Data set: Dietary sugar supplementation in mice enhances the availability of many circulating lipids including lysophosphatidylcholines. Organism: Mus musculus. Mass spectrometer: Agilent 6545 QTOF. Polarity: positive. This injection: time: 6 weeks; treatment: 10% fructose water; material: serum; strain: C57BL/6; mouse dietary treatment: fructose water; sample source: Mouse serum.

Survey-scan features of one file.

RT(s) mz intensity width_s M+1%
384 820.5 3.5e2 10 -
384 616.5 3.2e2 12 -
385 748.8 1.0e3 15 -
385 572.4 4.0e2 9 -
385 952.6 3.5e2 18 -
385 281.3 4.0e2 5 -
385 257.3 3.5e2 6 -
386 515.4 3.5e2 5 -
387 636.4 4.0e2 10 -
388 571.5 4.5e2 14 -
389 264.9 3.2e2 12 -
389 352.3 8.3e2 9 -
390 439.4 5.4e2 9 -
392 486.3 4.6e2 6 -
392 1166.7 4.7e2 15 -
392 462.8 3.7e2 4 -
393 1298.7 3.6e2 17 -
393 382.4 3.6e2 6 -
393 588.8 3.5e2 19 -
393 570.5 1.3e3 12 -
394 237.1 4.8e2 5 -
394 500.4 3.9e2 3 -
394 526.4 1.4e3 7 -
395 748.8 9.8e2 8 -
395 434.8 3.5e2 12 -
395 281.3 3.3e2 2 -
396 1320.7 4.8e2 87 -
397 748.8 9.1e2 10 -
397 792.8 8.1e2 24 -
397 864.5 3.9e2 17 -
398 527.4 5.1e2 15 -
400 214.9 4.0e2 5 -
401 184.1 8.5e2 8 -
401 716.4 4.5e2 80 -
401 264.9 3.4e2 8 -
402 293.3 9.4e2 8 -
402 281.3 3.5e2 5 -
403 283.3 1.5e3 19 -
404 483.4 5.7e2 13 -
405 440.4 4.1e2 9 -
406 616.5 4.1e2 8 -
406 908.6 3.6e2 27 -
407 528.4 3.7e2 10 -
407 748.8 9.5e2 2 -
407 412.9 5.0e2 113 -
408 610.8 3.9e2 5 -
408 482.4 1.5e3 14 -
408 792.8 7.7e2 23 -
409 411.2 1.5e3 9 -
409 498.3 9.6e2 9 47
409 321.2 8.2e2 7 -
409 239.1 4.5e2 12 -
409 439.4 4.1e2 13 -
410 512.3 5.9e2 8 -
410 412.2 4.6e2 9 -
411 864.5 4.5e2 31 -
412 430.4 4.4e2 5 -
414 678.5 3.3e2 5 -
415 616.5 3.3e2 6 -
415 748.8 8.8e2 11 -
415 315.2 3.3e2 5 -
416 990.7 4.8e2 117 -
417 462.8 4.6e2 48 -
417 526.4 3.4e2 5 -
418 438.4 1.3e3 14 -
418 1320.7 3.8e2 11 -
418 610.8 3.5e2 19 -
419 307.3 5.1e2 9 -
419 908.6 3.4e2 14 -
419 394.4 6.5e2 14 -
421 257.3 3.8e2 15 -
422 650.4 1.8e3 13 36
422 434.8 3.4e2 14 -
422 195.1 4.5e2 13 -
422 936.6 3.6e2 4 -
423 341.3 3.5e2 6 -
423 498.3 5.5e2 6 -
424 482.3 8.2e2 6 -
425 482.4 3.9e2 7 -
428 820.5 3.3e2 5 -
428 1100.8 3.2e2 9 -
430 748.8 8.1e2 14 -
430 792.8 6.5e2 7 -
430 184.1 5.0e2 8 -
431 264.9 4.9e2 20 -
431 546.4 1.1e3 7 36
432 527.4 4.8e2 8 -
432 722.3 5.4e2 8 -
434 438.4 3.7e2 4 -
435 372.4 5.1e2 17 -
435 908.6 3.8e2 6 -
438 608.4 5.4e2 13 54
438 528.4 3.5e2 20 -
438 672.5 3.2e2 8 -
438 572.4 3.2e2 8 -
439 792.8 6.4e2 14 -
439 748.8 8.8e2 3 -
439 672.5 4.0e2 7 -
440 1166.7 3.4e2 12 -
440 390.3 4.5e2 8 -
440 1100.8 3.2e2 4 -
441 716.4 4.0e2 27 -
441 864.5 3.5e2 23 -
443 908.6 3.7e2 5 -
444 711.4 5.7e2 4 -
444 848.5 5.1e2 208 -
445 875.5 3.4e2 6 -
445 727.4 1.2e3 4 -
445 847.5 5.4e2 7 -
445 813.3 5.2e2 8 -
445 628.5 4.5e2 2 -
445 1011.2 3.6e2 4 -
446 710.4 2.1e3 6 40
446 1360.7 1.8e3 4 81
446 973.0 4.5e2 4 -
446 1290.6 1.0e3 5 85
446 835.3 8.7e2 7 -
446 628.5 4.8e2 4 -
446 892.5 4.7e2 17 -
446 857.2 3.6e2 4 -
446 672.5 3.6e2 3 -
447 696.4 7.0e2 8 -
447 874.5 6.4e2 7 -
447 972.5 4.9e2 4 -
447 861.5 4.0e2 8 -
447 918.6 1.7e3 7 57
447 484.4 4.5e2 29 -
447 989.2 4.2e2 5 -
448 697.3 8.5e2 7 38
448 581.2 5.7e2 7 -
448 888.5 4.8e2 7 -
448 434.8 3.4e2 9 -
448 430.4 7.9e2 9 -
448 672.5 4.1e2 3 -
448 697.4 3.5e2 4 -
451 234.2 8.2e2 5 -
451 623.4 3.7e2 10 -
452 504.3 7.3e2 8 -
452 1166.7 3.2e2 2 -
452 264.9 4.8e2 26 -
453 550.4 1.5e3 8 49
453 341.3 4.6e2 7 -
453 680.3 3.7e2 6 -
453 622.4 1.0e3 12 -
453 584.5 8.4e2 5 -
453 420.3 4.3e2 6 -
453 528.9 4.2e2 8 -
455 528.4 3.7e2 14 -
455 748.8 9.0e2 34 -
456 628.5 5.6e2 8 -
458 283.3 1.9e3 11 -
458 484.4 3.8e2 11 -
458 1144.7 5.1e2 61 -
458 1100.8 3.3e2 5 -
459 660.7 3.5e2 3 -
459 430.4 1.4e3 6 38
459 214.9 3.7e2 10 -
460 952.6 3.5e2 3 -
460 616.5 3.2e2 11 -
460 540.4 7.9e2 15 38
460 792.8 7.9e2 105 -
461 537.5 3.5e2 4 -
461 1320.7 3.4e2 10 -
461 584.5 7.4e2 10 -
462 660.8 3.8e2 15 -
462 716.4 4.3e2 39 -
463 672.5 3.8e2 7 -
463 572.4 3.4e2 3 -
464 283.3 1.5e3 7 -
465 434.8 3.7e2 8 -
465 484.4 3.5e2 3 -
467 473.4 4.2e2 14 -
469 686.4 4.0e2 4 -
469 1012.7 3.3e2 9 -
469 756.4 1.1e3 7 42
469 632.8 3.3e2 4 -
470 770.5 6.4e2 7 43
471 496.4 8.3e2 17 34
471 628.5 6.0e2 7 -
473 1166.7 3.3e2 19 -
474 440.4 4.0e2 5 -
475 285.2 9.4e2 5 -
475 528.4 4.0e2 14 -
476 672.4 3.2e2 10 -
476 283.3 1.5e3 11 -
477 236.9 3.7e2 6 -
477 820.5 3.2e2 25 -
479 430.4 4.1e2 11 -
479 748.8 8.1e2 2 -
480 760.5 5.0e2 228 -
480 616.5 3.5e2 12 -
481 283.3 1.4e3 4 -
481 584.5 8.9e2 6 -
482 340.3 4.1e2 6 -
484 1166.7 4.0e2 35 -
484 660.8 3.7e2 6 -
484 748.8 8.3e2 2 -
484 228.2 4.3e2 4 -
485 376.3 1.4e3 6 28
485 455.5 6.7e2 6 -
